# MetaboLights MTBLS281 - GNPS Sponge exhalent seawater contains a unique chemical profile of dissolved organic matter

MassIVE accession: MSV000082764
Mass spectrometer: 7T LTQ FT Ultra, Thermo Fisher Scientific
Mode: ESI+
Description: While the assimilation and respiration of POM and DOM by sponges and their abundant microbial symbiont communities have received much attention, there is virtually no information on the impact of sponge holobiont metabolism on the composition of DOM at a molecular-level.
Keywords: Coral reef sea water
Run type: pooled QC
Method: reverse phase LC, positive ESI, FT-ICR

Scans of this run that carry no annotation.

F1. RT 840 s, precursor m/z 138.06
- Major [over 40%]: 95.8542,138.0575
- Moderate [10 to 40%]: 96.8595,109.9533,119.9291
- Minor [up to 10%]: 68.9431,78.0562,80.0702,82.0547,92.9511,95.1205,109.1105,111.1022,116.9552,119.0015,121.0973

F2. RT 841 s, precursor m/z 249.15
- Major [over 40%]: 231.0947
- Moderate [10 to 40%]: 189.1242,203.1530,213.1066
- Minor [up to 10%]: 161.1203,175.1649,185.1118,187.0073,191.1439,193.1166,204.1489,205.1785,206.1761,207.0661,221.0168,230.2317,232.1186

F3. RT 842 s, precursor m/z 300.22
- Major [over 40%]: 226.1114,240.1450
- Moderate [10 to 40%]: 282.0779
- Minor [up to 10%]: 103.9686,155.9151,173.9399,208.1308,254.1637,255.1378,256.1141,257.0875,272.2337,283.0498

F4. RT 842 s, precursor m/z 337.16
- Major [over 40%]: 319.0980
- Moderate [10 to 40%]: 291.1397,301.1145
- Minor [up to 10%]: 247.2187,255.2378,259.0966,265.1713,273.0050,275.1923,277.0383,282.9696,292.1631,293.0161,309.1057,310.0817,318.1178,320.1173

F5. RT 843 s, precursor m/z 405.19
- Major [over 40%]: 387.1324
- Moderate [10 to 40%]: 359.1629,369.1164
- Minor [up to 10%]: 205.0711,255.1402,283.3322,297.2000,305.1631,323.2024,327.1947,331.2014,341.1673,345.0529,347.1954,359.9716,360.9248,361.4443,374.8972,377.0012,386.2683,387.9883,395.6899

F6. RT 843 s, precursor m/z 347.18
- Major [over 40%]: 328.9980
- Moderate [10 to 40%]: 301.0323,311.0732
- Minor [up to 10%]: 227.1672,269.3397,283.1235,285.2659,287.1477,303.1421,305.1541,314.9312,319.1500,328.1432,330.1717,338.1630

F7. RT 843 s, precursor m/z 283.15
- Major [over 40%]: 265.0834
- Moderate [10 to 40%]: 222.9261,237.0212,247.1496,255.2526,283.1500
- Minor [up to 10%]: 153.0974,182.9213,189.2062,208.9318,213.1368,218.9049,221.1097,224.0634,225.0647,227.0561,229.1394,239.2556,239.9181,241.0816,250.9517,266.1053

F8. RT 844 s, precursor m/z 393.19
- Major [over 40%]: 375.0150
- Moderate [10 to 40%]: 347.2135,357.0942
- Minor [up to 10%]: 245.0137,293.1899,301.1416,311.1142,319.3186,329.1555,330.1604,333.1248,348.0178,349.1042,350.1424,358.0688,361.1440,363.0418,365.0248,376.0096,383.9206

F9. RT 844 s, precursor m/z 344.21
- Major [over 40%]: 284.1478
- Moderate [10 to 40%]: 298.1606,326.0446
- Minor [up to 10%]: 130.1043,147.9843,179.0765,182.0898,212.1880,213.1272,218.0305,281.0666,299.1429,300.2279,308.1763,316.1443,327.0833

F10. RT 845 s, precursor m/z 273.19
- Major [over 40%]: 213.1090,255.0397
- Moderate [10 to 40%]: 212.0687,245.1018
- Minor [up to 10%]: 137.0356,137.9317,146.0251,146.8749,162.0876,184.7982,199.2301,203.1219,217.0041,227.1645,229.0615,231.1693,232.0990,237.0774,243.0145,256.0474

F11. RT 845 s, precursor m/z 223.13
- Major [over 40%]: 205.0421
- Moderate [10 to 40%]: 163.0338,177.0505,195.0117
- Minor [up to 10%]: 118.9819,121.0729,123.0888,137.0130,139.0975,147.0237,149.0649,159.1462,161.1188,164.0874,165.0192,166.8958,179.0092,181.0536,182.1076,187.1088,206.0504,208.1332

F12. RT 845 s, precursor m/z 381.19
- Major [over 40%]: 362.9719
- Moderate [10 to 40%]: 335.0954,345.1203,364.0038
- Minor [up to 10%]: 197.2235,258.9445,281.0361,283.1690,289.1201,301.1315,303.2650,308.2646,317.2321,319.1642,321.2612,322.9801,325.1138,327.1544,336.2224,337.1550,349.0966,353.1533

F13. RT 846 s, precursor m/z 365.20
- Major [over 40%]: 347.0959
- Moderate [10 to 40%]: 319.1270,329.1422,346.2411
- Minor [up to 10%]: 220.9908,267.0949,277.2024,283.1751,286.2125,287.1660,301.3029,303.0848,305.2157,311.2848,320.1533,323.0167,330.0248,336.3645,337.1042,348.2023

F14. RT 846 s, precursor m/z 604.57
- Major [over 40%]: 586.1476,587.2579
- Moderate [10 to 40%]: 561.0649,568.0589,568.8624
- Minor [up to 10%]: 315.0792,346.3081,410.0621,458.0704,522.5002,541.0649,542.3074,543.1555,550.9119,556.3222,557.9626,558.4813,559.1511,560.1866,572.1510,575.7449,576.8118

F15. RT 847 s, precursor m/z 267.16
- Major [over 40%]: 249.0842
- Moderate [10 to 40%]: 221.1763,223.0767,231.0273
- Minor [up to 10%]: 148.8268,167.1646,183.0420,189.1477,193.1665,203.1705,205.1828,207.1489,209.0976,211.1269,216.9641,222.0184,225.1416,235.1878,239.0917,250.1342

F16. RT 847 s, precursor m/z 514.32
- Major [over 40%]: 479.1095,496.1681,497.1080
- Moderate [10 to 40%]: 215.0883,468.2257,478.1488
- Minor [up to 10%]: 391.2131,435.1245,451.1189,453.0646,454.2210,460.0223,469.1469,470.2425,471.2893,471.9415,472.9016,483.9697,495.4579,505.1147

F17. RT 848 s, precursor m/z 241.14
- Major [over 40%]: 223.0296
- Moderate [10 to 40%]: 111.0117,195.0702
- Minor [up to 10%]: 155.0844,161.0772,177.0300,179.1595,181.1249,185.0491,197.0090,199.1051,204.8601,213.1119,224.1116

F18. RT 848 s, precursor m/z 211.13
- Major [over 40%]: 193.0457
- Moderate [10 to 40%]: 165.0389,169.0698
- Minor [up to 10%]: 124.9889,147.0233,148.9808,151.0429,153.0711,154.9259,175.0797,179.1124,183.0059,193.8447

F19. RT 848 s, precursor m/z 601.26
- Major [over 40%]: 583.1479
- Moderate [10 to 40%]: 555.2891,557.4008,565.1860,584.1037
- Minor [up to 10%]: 220.9512,299.9500,313.2579,417.2841,475.3156,499.1010,522.6818,537.1043,539.1703,547.2989,558.1798,566.1994,569.2808,573.3505,582.3164,584.6710,591.6244

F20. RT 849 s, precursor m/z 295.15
- Major [over 40%]: 277.0857
- Moderate [10 to 40%]: 249.0853,259.0636
- Minor [up to 10%]: 207.1685,217.0375,221.1952,225.1897,231.0746,233.1464,235.0287,237.0406,250.0141,251.1168,252.0756,253.1460,265.2705,267.1492,276.0936,277.9706

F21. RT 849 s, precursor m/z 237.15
- Major [over 40%]: 219.0192
- Moderate [10 to 40%]: 159.1095,177.0676,191.0282,193.0938,195.1012,209.0370
- Minor [up to 10%]: 108.9177,125.0655,131.1215,133.1600,149.0134,153.1033,163.0006,173.1914,179.0421,181.1232,182.8303,201.1754,205.1719,220.1123,222.1499

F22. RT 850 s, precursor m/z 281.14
- Major [over 40%]: 263.0776
- Moderate [10 to 40%]: 205.0852,221.1792,224.8830,235.1303,245.2035,249.1385,253.1376
- Minor [up to 10%]: 165.0619,189.1478,195.0250,203.1443,208.8925,217.0959,222.8188,231.2274,236.0957,237.0144,239.0576,262.2561,263.9814,265.0630

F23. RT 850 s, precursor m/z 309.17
- Major [over 40%]: 291.0743
- Moderate [10 to 40%]: 263.0867,273.0279
- Minor [up to 10%]: 164.1111,221.1544,225.2330,231.1196,235.2439,245.0049,247.1265,249.0232,251.0287,264.1424,265.1435,267.0470,277.1634,281.2042,290.1055,292.1641

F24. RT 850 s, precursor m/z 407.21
- Major [over 40%]: 389.1166
- Moderate [10 to 40%]: 371.1129,390.1559
- Minor [up to 10%]: 301.1228,307.1576,327.1902,329.1353,332.9139,342.9965,345.2789,347.0734,349.0487,351.3261,353.1082,357.1683,360.7042,361.2087,362.0753,372.2604,375.1624,377.2801,379.2421

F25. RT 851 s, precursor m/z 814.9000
- Major [over 40%]: 796.0968,797.2526
- Moderate [10 to 40%]: 272.1520,753.2228,770.3656,776.0768,778.2192,779.0616,796.6279
- Minor [up to 10%]: 453.0309,554.3637,631.1008,651.9556,686.1289,693.2255,703.4074,723.2183,732.0919,734.6797,752.0634,754.2347,768.5126

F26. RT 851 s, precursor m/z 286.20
- Major [over 40%]: 226.1116,268.0921
- Moderate [10 to 40%]: 159.9818,240.2027,241.0885,244.0410,258.1544,269.0280,271.2124
- Minor [up to 10%]: 137.1438,158.0513,161.1520,178.0505,200.0878,214.1124,227.0849,230.1766,242.1116,243.1528,245.0867,249.9894,251.1556

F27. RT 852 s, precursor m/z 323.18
- Major [over 40%]: 305.0438
- Moderate [10 to 40%]: 277.0657,287.1153,306.0188
- Minor [up to 10%]: 130.0913,148.1756,191.0861,235.2661,245.1321,249.1884,259.0869,261.2355,263.0176,266.2119,267.1950,278.0838,278.9533,281.0287,290.9915,295.1799

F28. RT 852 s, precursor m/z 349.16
- Major [over 40%]: 331.1315
- Moderate [10 to 40%]: 303.1328,313.1309
- Minor [up to 10%]: 159.0922,220.9047,243.1320,257.1141,261.1552,269.1516,271.2331,285.1913,287.0062,288.9263,295.1596,302.1661,304.1434,305.1215,321.1254,330.1475,331.9891

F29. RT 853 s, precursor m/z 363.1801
- Major [over 40%]: 345.1193
- Moderate [10 to 40%]: 303.0385,317.1043,327.0653
- Minor [up to 10%]: 230.2205,235.1167,274.9774,281.0099,284.9627,289.2530,299.1519,301.1140,305.1306,318.1304,319.0737,331.2093,335.2249,344.2155,346.0482

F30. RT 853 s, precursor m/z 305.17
- Major [over 40%]: 287.0974
- Moderate [10 to 40%]: 259.1460,269.0735
- Minor [up to 10%]: 203.0648,205.1048,216.9569,223.0497,231.0999,233.1985,235.1287,241.2002,243.0563,245.1206,247.0716,261.1395,262.1512,263.1498,273.0507,277.1258,286.2419,288.0476

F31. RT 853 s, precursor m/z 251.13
- Major [over 40%]: 233.0459
- Moderate [10 to 40%]: 205.0278,215.1094,232.1252
- Minor [up to 10%]: 153.0977,163.1483,173.0714,177.0323,179.2264,187.1527,189.2284,190.9972,192.0671,192.9953,195.1210,206.1471,207.1425,209.0460,221.0572,223.0508,234.0146

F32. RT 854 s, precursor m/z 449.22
- Major [over 40%]: 431.0435
- Moderate [10 to 40%]: 402.9622,413.1175,430.2006,432.1255
- Minor [up to 10%]: 303.1214,349.0835,367.2193,375.3042,377.1642,385.1341,385.9896,387.1849,389.1055,395.2474,404.1072,405.1488,406.1551,407.2733,412.1868,417.1095,420.6920

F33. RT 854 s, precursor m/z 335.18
- Major [over 40%]: 317.0195
- Moderate [10 to 40%]: 288.9752,299.1160
- Minor [up to 10%]: 217.2436,230.0939,243.2102,247.1053,257.0725,258.9067,261.0981,271.0916,273.1495,275.1422,277.0441,281.0298,290.1918,291.1495,307.1687,316.2395,318.0670

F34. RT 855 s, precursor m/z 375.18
- Major [over 40%]: 357.1303
- Moderate [10 to 40%]: 329.1643,331.1734,339.1538,356.2655
- Minor [up to 10%]: 269.0143,293.2504,297.1712,311.1420,313.1780,314.1561,315.0404,320.9720,330.1803,333.1267,347.1218,358.0804

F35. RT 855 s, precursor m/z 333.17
- Major [over 40%]: 315.1080
- Moderate [10 to 40%]: 287.0677,297.1465
- Minor [up to 10%]: 187.1199,219.2199,227.1013,241.0234,245.0844,253.1993,255.1510,259.0312,269.1362,271.1331,273.2265,279.1361,289.2014,291.1917,300.9686,305.1326,316.2726

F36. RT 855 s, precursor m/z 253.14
- Major [over 40%]: 235.0833
- Moderate [10 to 40%]: 193.0645
- Minor [up to 10%]: 165.0948,167.1136,169.1263,179.0564,189.0805,195.1422,197.0226,206.9876,209.0910,211.1970,217.0374,223.2190,225.1631,234.0995,235.8517

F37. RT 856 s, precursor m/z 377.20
- Major [over 40%]: 359.0722
- Moderate [10 to 40%]: 331.1209,341.1546,358.1396
- Minor [up to 10%]: 285.1714,295.1365,299.1538,313.1521,315.1426,317.0978,332.1234,333.0204,345.2727,349.1941,360.1386

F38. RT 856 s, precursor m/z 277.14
- Major [over 40%]: 259.0812
- Moderate [10 to 40%]: 231.0600
- Minor [up to 10%]: 139.0308,150.0544,161.0204,162.0584,173.0724,177.1441,187.0359,203.1152,212.9630,215.1575,217.0450,219.0325,233.0135,235.1706,241.0739,245.0420,247.1455,249.0760,260.1511

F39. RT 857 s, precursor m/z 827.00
- Major [over 40%]: 808.2252,809.3532
- Moderate [10 to 40%]: 439.3860,485.3079,581.0558,604.8365,763.9344,773.1072,780.4224,782.1172,782.7359,790.0124,790.8151,808.8448
- Minor [up to 10%]: 594.0103,626.4570,637.1804,669.4767,764.5093,765.1824,772.3291,791.3496

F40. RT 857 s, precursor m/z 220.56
- Major [over 40%]: 202.0673,203.0483
- Moderate [10 to 40%]: 175.1380
- Minor [up to 10%]: 133.1685,136.1547,148.9405,151.0327,159.9412,161.0866,162.1210,162.9634,164.0411,169.9952,174.1436,176.0869,177.0725,178.1073,179.0977,192.1435,193.0922,204.1359,206.2644

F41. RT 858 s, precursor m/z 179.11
- Major [over 40%]: 118.9712,136.9593,161.0106
- Moderate [10 to 40%]: 133.0128
- Minor [up to 10%]: 95.1198,121.0398,135.0044,150.9760

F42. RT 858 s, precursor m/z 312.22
- Major [over 40%]: 294.0908,295.0563
- Moderate [10 to 40%]: 248.9583,267.1640
- Minor [up to 10%]: 169.2092,180.0346,183.8833,224.1428,235.1915,237.9517,246.1517,251.1244,252.1276,266.1819,268.1050,270.1657,276.1906,277.2238,280.2227,284.1310,296.0257

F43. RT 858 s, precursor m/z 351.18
- Major [over 40%]: 333.0545
- Moderate [10 to 40%]: 305.0749,315.1943
- Minor [up to 10%]: 259.1506,271.1671,273.0596,277.0653,286.9541,291.0033,306.0188,306.9716,323.1230,332.1978,334.0796

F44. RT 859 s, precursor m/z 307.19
- Major [over 40%]: 289.0852
- Moderate [10 to 40%]: 261.0270,271.0818
- Minor [up to 10%]: 187.0014,205.1011,207.1421,215.2135,217.0393,218.9441,227.2145,232.9810,243.0446,245.1007,247.0563,249.0142,253.1684,262.0852,263.2066,265.1418,279.1975,288.2440,290.1873

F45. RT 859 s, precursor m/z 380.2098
- Major [over 40%]: 276.1097,338.1638,362.1676
- Moderate [10 to 40%]: 190.0890,234.0464,363.0459
- Minor [up to 10%]: 116.1049,116.9986,118.9497,172.0515,219.9937,232.9513,294.2281,317.0128,320.3543,334.2046,335.0673,344.0976,344.9990

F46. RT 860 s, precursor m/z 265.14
- Major [over 40%]: 247.0753
- Moderate [10 to 40%]: 219.1067,229.1371
- Minor [up to 10%]: 123.0333,149.1308,155.0858,163.0990,177.1886,181.0775,187.1306,189.2146,191.0617,201.0490,203.0155,205.1186,207.0725,209.1362,221.1149,223.1003,235.0736,237.1427,247.9956

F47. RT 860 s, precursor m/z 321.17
- Major [over 40%]: 303.1418
- Moderate [10 to 40%]: 275.1014,285.2241
- Minor [up to 10%]: 205.0755,219.0832,229.2150,233.0451,241.1481,242.8576,247.1735,257.0956,259.2903,261.0802,262.9575,277.1039,289.1045,291.1298,293.2335,304.1225

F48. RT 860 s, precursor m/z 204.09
- Major [over 40%]: 125.9838,185.9399
- Moderate [10 to 40%]: 137.9023,167.9382,176.0238
- Minor [up to 10%]: 144.0417,158.0589,160.0584,161.0130,161.9366,163.1017,172.1620,187.1626,189.0047

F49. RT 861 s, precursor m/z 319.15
- Major [over 40%]: 301.1613
- Moderate [10 to 40%]: 273.1398,283.1625
- Minor [up to 10%]: 163.0720,193.1140,213.0022,217.0356,229.0750,241.1921,245.1798,255.1272,257.1216,259.0360,261.2911,263.1591,275.2736,276.9750,287.1177,291.2862,302.1121

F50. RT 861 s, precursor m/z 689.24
- Major [over 40%]: 671.1611
- Moderate [10 to 40%]: 645.2642,653.2462,670.0549,672.1040
- Minor [up to 10%]: 325.2026,586.9416,590.1837,608.2078,609.3294,616.1309,625.1337,626.1876,642.3268,643.1378,644.2213,652.3600,656.8912,657.9471,659.1626,661.2903,679.3173

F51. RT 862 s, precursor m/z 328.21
- Major [over 40%]: 283.0256,310.0747
- Moderate [10 to 40%]: 155.1059,265.1284,282.1588,292.2758,311.0540
- Minor [up to 10%]: 225.2031,228.0399,247.1487,254.1254,255.2641,256.1393,269.2887,284.0158,284.9687,286.1559,292.9840,296.2780,300.1516,301.3389,309.1952

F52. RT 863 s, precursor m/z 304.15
- Major [over 40%]: 286.0489
- Moderate [10 to 40%]: 258.0907,268.1760,285.1398,287.1024,304.1544
- Minor [up to 10%]: 203.0452,204.2502,231.1530,243.1900,244.1611,245.0425,246.0177,247.0375,257.2202,259.0807,260.0784,261.2487,262.0066,267.3069,269.1020,276.2163

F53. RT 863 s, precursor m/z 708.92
- Major [over 40%]: 690.1876,691.0104
- Moderate [10 to 40%]: 627.3165,647.1010,655.0966,663.2761,664.1246,665.1087,673.1932,676.1831,677.2635,691.7715,699.8267
- Minor [up to 10%]: 347.1999,563.1921,580.0587,636.1437,658.1201,672.0891,674.0292,678.0983,692.2811

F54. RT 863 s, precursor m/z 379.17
- Major [over 40%]: 361.1149
- Moderate [10 to 40%]: 333.0275,343.0576
- Minor [up to 10%]: 233.0710,251.1379,283.2274,305.0589,315.2329,317.1714,319.2238,321.1836,325.0927,334.1108,335.1492,337.1521,344.0443,349.2168,351.1828,360.1593,361.9439

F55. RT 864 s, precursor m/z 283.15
- Major [over 40%]: 265.1079
- Moderate [10 to 40%]: 223.0248,225.0826
- Minor [up to 10%]: 204.9940,207.0114,211.2259,236.9767,238.0844,239.0656,241.1455,247.1659,251.0201,255.1724,266.0928

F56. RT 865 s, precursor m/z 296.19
- Major [over 40%]: 236.0988,278.0583
- Moderate [10 to 40%]: 250.0979,278.9986
- Minor [up to 10%]: 118.8430,145.9469,151.0065,159.0579,160.1337,161.0949,186.1890,233.1029,251.0082,252.1421,253.1295,254.1256,255.0479,260.2256,261.2334,268.2372,269.1137,277.0808

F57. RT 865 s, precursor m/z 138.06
- Major [over 40%]: 95.9281,109.8579,119.9335,138.0564
- Moderate [10 to 40%]: 95.0695,96.9788,121.1203
- Minor [up to 10%]: 69.1026,82.0415,93.0891,108.0449,122.9343,132.1298

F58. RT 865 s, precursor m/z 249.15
- Major [over 40%]: 230.9666
- Moderate [10 to 40%]: 189.1320,203.0470
- Minor [up to 10%]: 119.0814,145.0311,147.1796,161.1692,173.2036,175.1580,185.0171,187.1390,191.0332,193.1390,205.0402,207.1400,213.1406,216.9744,219.1373,221.0320,231.9602

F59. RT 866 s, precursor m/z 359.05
- Major [over 40%]: 341.0101
- Moderate [10 to 40%]: 313.0596,340.1218
- Minor [up to 10%]: 271.2490,285.1660,295.1540,297.2282,298.1754,299.0891,305.1808,312.2523,314.0334,315.2046,317.1092,322.2279,323.0475,329.1274,331.2599,341.9323

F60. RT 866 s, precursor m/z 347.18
- Major [over 40%]: 329.1049
- Moderate [10 to 40%]: 301.1850,311.1445
- Minor [up to 10%]: 214.1980,235.1602,241.0562,247.1706,269.0771,273.0940,283.1563,285.1128,287.2294,291.2769,293.1098,303.2460,305.1764,319.2615,328.3655,330.1054

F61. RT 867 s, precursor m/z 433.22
- Major [over 40%]: 415.1231
- Moderate [10 to 40%]: 387.1539,397.1895,416.1830
- Minor [up to 10%]: 273.0869,291.0044,331.1480,351.2376,353.2325,369.1318,371.3211,373.2995,374.2753,379.2838,388.1648,389.2309,396.4395,398.1157,401.1495,403.3278,405.1424,414.1778

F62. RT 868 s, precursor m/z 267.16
- Major [over 40%]: 249.0863
- Moderate [10 to 40%]: 221.1635,230.9897
- Minor [up to 10%]: 161.0333,164.9313,177.0772,189.0533,193.0354,203.0053,205.1023,207.1690,209.1907,213.0327,217.1143,223.2093,225.0193,234.9606,239.0335

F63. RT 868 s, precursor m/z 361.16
- Major [over 40%]: 343.0591
- Moderate [10 to 40%]: 315.1181,325.1656,342.1751
- Minor [up to 10%]: 233.1004,271.2726,273.0790,283.2432,287.2455,297.0665,298.0504,299.1475,301.1431,303.2404,307.0334,314.0993,316.1089,317.0914,329.1170,333.1313,344.2055
